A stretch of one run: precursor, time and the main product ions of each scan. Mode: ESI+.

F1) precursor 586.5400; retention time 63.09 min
552.505 10
551.501 20
325.272 3
314.277 24
313.273 100
311.257 4
257.247 5
239.237 8
233.175 7
227.200 17
175.133 23
157.122 10
149.023 4
123.117 6

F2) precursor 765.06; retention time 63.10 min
762.731 3
737.501 5
679.458 4
579.358 4
453.221 3
401.212 10
394.301 10
393.294 24
367.270 5
309.226 5
299.061 9
291.215 10
283.264 5
256.234 3
255.231 19
251.186 5
247.203 7
233.175 39
227.200 24
225.042 5
185.076 5
184.073 81
176.136 5
175.133 100
167.034 34
159.138 9

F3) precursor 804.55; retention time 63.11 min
415.272 5
414.269 33
413.266 100
302.144 7
301.141 29
189.016 6
184.073 19
175.133 7
171.005 4

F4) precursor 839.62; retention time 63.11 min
795.542 6
737.499 9
679.462 8
621.419 7
563.377 8
505.333 5
447.291 5
413.265 7
371.129 6
367.269 6
359.029 5
309.228 8
307.263 6
299.061 10
291.215 11
285.009 8
261.220 7
251.185 5
234.178 8
233.174 50
228.204 6
227.200 65
225.043 8
191.143 12
184.073 91
176.136 11
175.133 100
173.118 6

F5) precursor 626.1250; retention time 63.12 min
621.419 9
591.532 10
563.375 10
505.335 5
447.293 9
389.251 3
367.268 4
341.304 11
327.288 12
326.342 4
325.274 9
313.273 5
291.217 8
283.262 4
282.280 5
251.186 5
234.178 5
233.175 36
227.201 54
176.136 8
175.133 100
173.117 5
167.034 14
159.138 12
157.123 42
150.027 8
149.023 99
133.086 3

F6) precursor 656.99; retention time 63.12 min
638.612 7
621.418 9
620.593 5
563.376 12
505.333 13
447.290 10
389.249 8
367.267 6
311.236 5
309.226 7
300.290 16
291.216 8
283.282 8
282.279 39
281.246 9
264.268 18
251.183 7
234.178 7
233.175 44
227.200 25
215.164 7
176.136 9
175.133 100
173.133 6
159.138 10
159.117 6
157.122 45
149.023 11

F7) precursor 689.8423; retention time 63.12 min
579.302 7
575.505 5
565.344 13
563.378 5
453.220 12
439.202 9
439.147 7
413.265 7
383.086 5
367.269 6
341.305 11
327.078 17
313.274 10
309.227 5
301.140 5
291.215 8
255.231 5
251.184 5
234.178 6
233.174 46
227.200 28
176.136 9
175.133 100
173.118 5
159.138 9
157.122 34
150.027 7
149.023 41

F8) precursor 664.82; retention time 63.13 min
552.333 9
551.329 19
497.274 8
496.269 38
495.266 100
440.207 13
439.203 41
383.141 10
359.028 15
299.061 3
291.217 3
278.284 5
233.174 14
227.201 8
177.164 4
176.136 3
175.133 34
159.138 3
157.122 15
149.023 4

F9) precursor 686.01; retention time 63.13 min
679.459 7
505.334 6
460.364 9
447.388 7
446.383 14
361.027 9
360.027 12
359.028 34
357.067 6
355.069 13
299.062 13
296.294 9
291.217 10
286.009 6
285.010 16
278.284 7
259.242 6
233.175 31
225.042 11
223.063 6
176.136 8
175.133 74
167.034 12
159.138 8
157.122 32
150.027 7
149.045 7
149.023 100

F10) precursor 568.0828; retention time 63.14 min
563.376 3
551.502 8
481.816 4
426.828 4
425.826 6
422.803 10
407.817 5
325.273 5
314.276 13
313.273 100
311.258 9
309.226 3
257.247 7
239.236 5
233.174 13
227.201 18
175.133 38
167.034 3
163.133 3
159.138 3
157.122 16
149.023 21
137.133 5
135.117 4
133.086 4
123.117 9
121.102 4
118.095 4

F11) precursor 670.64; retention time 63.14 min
653.628 10
652.625 17
635.617 10
634.613 16
621.415 6
361.026 7
360.028 8
359.028 9
315.308 9
314.305 31
299.061 5
297.298 22
296.294 100
291.215 5
285.009 7
284.294 6
279.289 10
279.267 13
278.284 55
266.284 13
233.175 25
227.200 23
225.043 6
176.137 5
175.133 51
159.138 5
157.122 21
149.023 25

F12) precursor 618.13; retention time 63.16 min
563.375 7
505.333 7
447.291 6
389.251 4
367.269 8
309.227 5
291.216 6
262.252 5
251.185 6
234.178 5
233.175 40
229.140 6
227.200 10
176.136 10
175.133 100
173.117 5
159.138 8
158.126 5
157.122 47
149.023 12
135.117 4
133.086 7

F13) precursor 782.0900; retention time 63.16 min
737.504 7
679.458 7
621.420 7
563.377 9
505.333 7
447.292 7
414.268 4
413.266 45
394.301 9
393.297 100
389.251 6
367.269 4
359.029 3
309.227 3
301.141 12
299.061 5
291.216 5
281.172 5
255.231 11
251.185 3
234.178 3
233.175 22
228.204 3
227.200 16
184.073 6
176.136 4
175.133 55
167.034 6

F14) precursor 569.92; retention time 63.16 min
563.376 6
551.501 8
505.336 4
447.293 5
422.803 14
377.806 4
327.289 4
314.277 22
313.273 100
311.259 6
309.227 5
299.257 12
257.247 9
233.174 16
227.200 20
182.191 6
176.136 5
175.133 44
167.034 5
163.133 6
159.138 5
157.122 23
149.023 34
137.133 4
135.117 4
133.086 7
123.117 8
118.095 6

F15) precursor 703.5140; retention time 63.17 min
680.467 6
679.459 11
621.417 16
579.361 68
563.374 14
505.337 16
453.219 83
447.293 10
367.269 9
359.029 11
355.070 9
327.078 61
313.328 16
312.325 50
309.226 7
299.061 17
291.216 8
285.010 7
234.178 7
233.175 49
227.200 10
225.043 9
184.073 12
176.137 14
175.133 100
159.138 9
157.122 39
149.023 34

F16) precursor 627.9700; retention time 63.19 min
621.416 6
594.554 3
593.550 12
592.538 4
591.537 10
505.335 3
447.292 8
413.266 7
367.268 6
359.029 4
355.069 11
341.305 12
327.290 12
325.272 8
313.274 8
309.227 8
299.062 7
291.216 12
285.009 8
251.185 7
234.177 3
233.175 41
228.205 13
227.200 66
215.164 7
176.137 13
175.133 100
173.117 3

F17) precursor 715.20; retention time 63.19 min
679.459 10
621.417 7
563.376 7
505.334 9
447.292 7
367.268 6
317.189 17
309.226 7
299.061 10
291.216 12
285.008 7
279.137 6
251.185 7
237.128 10
234.178 6
233.175 52
227.200 25
227.107 7
225.091 20
225.043 8
187.076 10
176.137 11
175.133 100
173.117 6
159.138 9
157.122 40
149.133 8
149.023 34

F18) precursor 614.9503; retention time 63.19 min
580.540 15
579.536 29
563.377 9
505.334 7
447.294 6
413.268 8
389.251 6
367.268 6
358.069 6
357.068 17
356.071 8
355.071 9
341.305 9
328.292 7
327.290 33
313.274 17
299.062 7
291.216 10
287.007 14
286.011 8
285.009 12
251.184 6
234.178 7
233.175 47
227.201 20
207.159 7
176.137 11
175.133 100

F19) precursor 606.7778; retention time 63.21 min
563.376 6
505.336 3
447.291 3
425.312 3
389.251 3
367.268 6
355.068 3
325.273 9
309.226 9
291.216 7
278.283 7
265.962 6
262.253 6
251.185 7
234.179 3
233.174 34
227.201 8
217.105 10
215.125 6
176.136 11
175.133 100
173.118 3
159.138 9
157.122 46
149.024 13
133.086 17

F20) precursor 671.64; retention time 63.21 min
653.627 10
652.623 16
635.616 11
634.613 16
356.354 3
315.308 9
314.305 35
297.298 27
296.294 100
284.295 5
280.269 4
279.289 10
279.267 16
278.284 58
266.284 13
233.175 10
227.200 12
175.133 23
157.122 8
149.023 10

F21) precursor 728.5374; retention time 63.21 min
679.458 9
675.452 36
621.418 6
619.395 8
599.458 14
563.382 9
549.312 31
505.335 10
493.249 8
447.291 8
423.172 12
389.249 7
367.269 6
359.028 11
355.070 8
340.357 11
299.062 19
291.217 13
285.009 13
233.175 47
225.043 10
184.073 21
176.136 9
175.133 100
173.117 6
167.034 15
159.138 10
157.122 37

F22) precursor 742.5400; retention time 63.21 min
679.459 5
621.420 5
563.372 5
415.036 5
413.265 8
361.027 8
360.029 15
359.028 41
355.070 10
346.974 4
345.975 7
344.976 21
301.059 17
300.062 29
299.061 100
291.216 5
285.009 19
283.028 6
281.050 8
239.095 17
233.175 23
227.200 5
225.043 16
184.073 20
176.136 6
175.133 49
167.055 22
157.122 19

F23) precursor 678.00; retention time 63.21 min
622.420 6
621.425 10
607.391 13
563.375 9
551.328 53
505.334 11
495.266 100
447.292 9
439.394 3
439.202 15
438.392 8
389.252 5
367.269 5
309.227 5
296.294 6
291.215 3
278.284 13
234.178 6
233.174 27
227.201 6
176.136 8
175.133 78
173.117 5
159.138 7
157.122 31
149.023 6

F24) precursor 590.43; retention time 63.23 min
563.375 7
505.334 6
447.291 5
414.269 7
413.266 31
367.269 6
355.070 5
315.280 6
314.276 8
313.274 8
309.225 5
301.140 9
299.062 7
291.229 7
285.010 13
251.185 5
247.205 8
233.174 36
227.200 8
203.093 6
176.136 13
175.133 100
173.133 14
159.138 10
158.126 7
157.122 51
149.023 34
133.086 19

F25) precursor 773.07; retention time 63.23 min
737.504 5
679.460 5
661.443 4
621.418 4
563.375 5
535.242 3
447.290 4
414.268 8
413.266 20
383.203 17
367.268 4
309.226 3
301.140 6
299.061 4
291.216 7
285.009 3
251.185 3
234.177 4
233.175 29
184.073 100
176.136 6
175.133 55
173.117 3

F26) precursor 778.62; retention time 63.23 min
738.503 8
737.501 18
680.463 5
679.458 15
621.418 16
563.376 17
505.336 12
447.295 12
389.249 12
359.026 9
355.069 10
299.061 12
291.216 12
285.010 12
283.263 6
259.190 13
255.232 27
241.180 22
233.174 44
227.200 66
225.042 6
185.076 6
184.073 63
176.136 9
175.133 84
173.117 8
168.037 8
167.034 100

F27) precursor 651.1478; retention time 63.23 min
635.616 11
634.613 29
378.373 6
343.055 6
309.226 6
294.279 5
291.216 8
280.263 13
275.256 7
274.252 12
264.269 7
258.229 8
257.227 13
251.185 5
234.179 6
233.175 45
227.200 8
176.137 9
175.133 100
173.133 5
173.117 5
171.138 8
159.138 10
159.117 6
157.122 39
149.023 9
145.101 6
135.117 5

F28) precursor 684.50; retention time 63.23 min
679.462 8
621.420 8
563.375 7
505.332 6
497.272 12
496.268 8
460.359 11
447.293 7
446.383 19
360.028 9
359.028 39
355.069 13
299.061 14
296.293 11
291.217 12
285.009 15
278.285 7
239.095 6
234.178 6
233.174 48
225.043 11
176.136 11
175.133 100
173.118 7
167.034 9
159.138 11
157.122 44
149.023 82

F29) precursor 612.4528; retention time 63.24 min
579.536 11
505.335 14
447.292 12
389.250 11
360.028 11
359.028 23
357.067 21
356.071 31
355.069 79
327.290 14
313.274 13
300.063 14
299.062 35
287.008 19
286.010 31
285.009 93
268.978 13
239.095 20
233.175 42
227.200 34
225.043 21
223.063 28
176.136 11
175.133 100
167.055 12
157.122 48
149.023 22
133.086 11

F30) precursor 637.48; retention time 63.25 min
635.619 7
621.416 10
563.377 10
505.334 10
447.293 12
389.251 11
367.269 9
354.336 5
310.309 10
309.229 7
291.217 10
280.263 15
263.258 12
262.253 58
251.185 5
234.178 6
233.174 45
231.159 7
227.200 5
176.136 11
175.133 100
173.117 5
171.102 10
167.034 6
159.138 10
157.122 42
149.023 32
133.086 5

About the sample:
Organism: Theonella swinhoei
Instrument: Q Exactive
Strain: yellow chemotype
Material: whole sponge
Dataset: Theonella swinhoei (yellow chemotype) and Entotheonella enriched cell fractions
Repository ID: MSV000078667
